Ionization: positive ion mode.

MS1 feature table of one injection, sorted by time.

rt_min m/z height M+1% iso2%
6.39 317.209 2.1e4 21 -
6.39 547.234 7.0e3 26 -
6.39 531.266 5.7e3 38 -
6.39 430.274 4.1e3 26 -
6.40 184.002 8.4e3 - -
6.40 277.216 6.2e3 - -
6.40 752.515 4.7e3 - -
6.40 125.084 4.9e3 - -
6.43 316.230 1.8e4 - -
6.43 165.045 4.3e3 - -
6.43 151.034 4.3e3 - -
6.44 284.330 1.0e4 - -
6.44 301.609 7.2e3 31 -
6.44 287.609 4.1e3 - -
6.44 251.642 1.5e4 - -
6.44 278.604 8.6e3 - -
6.44 536.228 7.0e3 - -
6.44 581.250 4.9e3 24 -
6.44 586.241 4.5e3 - -
6.45 480.705 2.5e4 - -
6.45 459.244 1.3e4 - -
6.45 498.231 1.2e4 - -
6.45 457.203 1.1e4 - -
6.45 308.294 9.0e3 22 -
6.45 480.817 7.7e3 - -
6.45 997.557 7.5e3 - -
6.45 783.574 6.8e3 - -
6.45 279.096 1.0e4 - -
6.45 422.300 4.5e3 - -
6.46 448.339 7.9e3 - -
6.46 629.313 2.0e4 - -
6.46 331.125 4.5e3 - -
6.46 372.346 4.5e3 - -
6.47 541.331 2.5e4 53 -
6.47 272.666 2.4e4 43 -
6.47 322.631 1.6e4 34 -
6.47 497.249 9.9e3 49 -
6.47 955.547 9.7e3 47 17
6.47 314.643 6.6e3 49 -
6.47 644.263 5.0e3 - -
6.47 623.298 1.1e4 25 -
6.47 491.309 1.0e4 70 -
6.47 426.731 9.8e3 - -
6.47 524.007 9.3e3 - -
6.47 184.072 7.8e3 - -
6.47 364.261 7.6e3 21 -
6.47 528.363 7.4e3 22 -
6.47 590.328 5.5e3 57 30
6.47 282.652 5.2e3 - -
6.47 395.253 4.1e3 - -
6.48 456.219 2.2e4 - -
6.48 284.295 1.9e4 - -
6.48 439.793 1.7e4 - -
6.48 474.229 1.6e4 - -
6.48 420.286 1.4e4 - -
6.48 417.236 1.3e4 23 -
6.48 239.636 1.1e4 - -
6.48 247.630 8.2e3 - -
6.48 494.218 7.6e3 43 47
6.48 451.212 7.4e3 - -
6.48 476.748 6.7e3 - -
6.48 518.775 6.6e3 - -
6.48 439.896 6.0e3 - -
6.48 998.592 5.1e3 - -
6.48 630.317 4.9e3 - -
6.48 736.916 4.7e3 66 -
6.48 508.286 4.6e3 46 -
6.48 717.948 4.2e3 94 -
6.48 913.538 1.2e4 46 -
6.48 257.598 1.1e4 - -
6.48 506.276 1.0e4 - -
6.48 479.300 8.2e3 50 -
6.48 230.638 8.0e3 - -
6.48 251.149 6.5e3 - -
6.49 257.601 1.1e4 - -
6.49 539.240 9.1e3 22 -
6.49 566.312 4.7e3 - -
6.50 471.332 5.7e3 - -
6.50 564.298 5.5e3 33 -
6.51 198.940 1.4e4 - -
6.51 101.949 1.0e4 - -
6.51 231.908 7.6e3 - -
6.51 280.096 6.5e3 - -
6.51 500.806 6.4e3 - -
6.52 327.289 1.0e4 19 -
6.52 572.371 1.7e4 26 -
6.52 400.305 5.3e3 - -
6.52 594.352 5.0e3 38 -
6.53 518.256 1.9e4 23 -
6.53 363.319 7.4e3 - -
6.53 246.125 4.8e3 - -
6.53 305.664 4.6e3 29 -
6.53 480.530 1.1e4 - -
6.53 300.991 9.1e3 17 15
6.53 491.246 4.9e3 - -
6.53 463.300 4.9e3 - -
6.53 251.642 4.5e3 - -
6.54 274.656 1.7e4 29 -
6.54 494.317 6.4e3 - -
6.54 217.104 4.0e3 - -
6.55 406.273 1.4e4 19 -
6.55 637.265 4.6e3 31 -
6.55 489.280 1.4e4 41 -
6.55 399.177 1.0e4 - -
6.56 411.094 1.5e4 33 22
6.56 301.139 5.4e3 - -
6.56 621.296 4.3e3 31 -
6.57 184.002 7.9e3 - -
6.57 342.335 5.9e3 - -
6.57 427.304 5.4e3 - -
6.57 272.933 4.8e3 - -
6.58 562.244 5.6e3 - -
6.58 452.374 2.3e4 27 5
6.58 239.966 5.6e3 - -
6.58 546.278 5.3e3 27 -
6.59 326.378 4.5e3 27 -
6.60 229.139 4.2e3 - -
6.62 461.233 4.1e3 - -
6.63 464.703 1.8e4 - -
6.63 482.234 1.2e4 - -
6.63 292.300 1.2e4 25 -
6.63 483.287 1.0e4 54 -
6.63 243.644 1.0e4 38 -
6.63 274.165 8.6e3 - -
6.63 270.609 8.1e3 30 -
6.63 441.206 6.3e3 23 -
6.63 520.233 5.4e3 46 55
6.63 310.310 4.8e3 23 -
6.63 464.818 4.1e3 - -
6.63 440.412 4.1e3 32 -
6.63 443.248 9.3e3 - -
6.63 565.254 6.3e3 26 -
6.63 441.211 6.3e3 22 -
6.63 592.330 4.9e3 33 -
6.63 440.404 4.4e3 30 -
6.64 570.353 1.5e4 26 -
6.64 293.663 1.1e4 31 -
6.64 780.516 6.3e3 - -
6.64 810.597 4.0e3 - -
6.65 528.343 9.0e3 28 -
6.65 504.254 4.0e3 - -
6.65 490.290 2.4e4 19 -
6.65 450.295 2.3e4 18 -
6.65 253.633 2.3e4 24 -
6.65 272.659 1.0e4 38 -
6.65 463.212 9.7e3 - -
6.65 468.531 7.7e3 - -
6.66 369.351 1.9e4 19 -
6.66 736.483 8.1e3 37 10
6.66 255.945 6.5e3 - -
6.66 475.277 4.1e3 - -
6.67 309.281 4.0e3 - -
6.68 510.585 9.5e3 - -
6.68 594.307 9.1e3 31 -
6.68 283.661 6.6e3 - -
6.68 316.631 4.4e3 - -
6.69 330.244 4.1e3 - -
6.70 394.350 8.5e3 22 -
6.70 788.617 4.5e3 - -
6.70 151.096 1.2e4 9 -
6.70 357.230 8.5e3 19 -
6.70 343.222 8.5e3 23 -
6.70 364.266 6.7e3 30 -
6.70 323.252 5.2e3 24 -
6.70 440.376 4.7e3 - -
6.71 380.247 2.0e4 18 -
6.71 339.220 1.2e4 17 -
6.71 247.241 8.6e3 - -
6.71 346.258 8.6e3 29 14
6.71 190.627 7.0e3 29 -
6.71 389.221 5.9e3 - -
6.71 364.271 5.7e3 36 -
6.71 401.768 5.5e3 40 -
6.71 421.271 5.1e3 - -
6.71 252.643 4.7e3 - -
6.71 366.321 4.4e3 27 -
6.72 321.209 6.6e3 - -
6.72 270.605 4.4e3 - -
6.72 603.529 4.3e3 - -
6.72 474.294 1.8e4 35 -
6.72 245.635 1.7e4 - -
6.72 447.219 9.6e3 17 -
6.72 452.530 8.0e3 - -
6.72 464.703 5.6e3 - -
6.73 502.261 2.5e4 - -
6.73 228.229 1.3e4 - -
6.73 530.359 1.2e4 - -
6.73 490.260 9.2e3 - -
6.73 678.478 5.2e3 39 -
6.73 496.373 5.1e3 19 -
6.73 280.300 4.1e3 - -
6.73 475.286 6.2e3 - -
6.74 494.358 1.3e4 - -
6.74 273.663 1.1e4 - -
6.74 648.429 6.6e3 37 -
6.74 246.132 5.4e3 - -
6.75 426.357 4.0e3 - -
6.75 634.452 6.8e3 36 -
6.75 229.139 4.2e3 - -
6.76 604.406 5.7e3 35 -
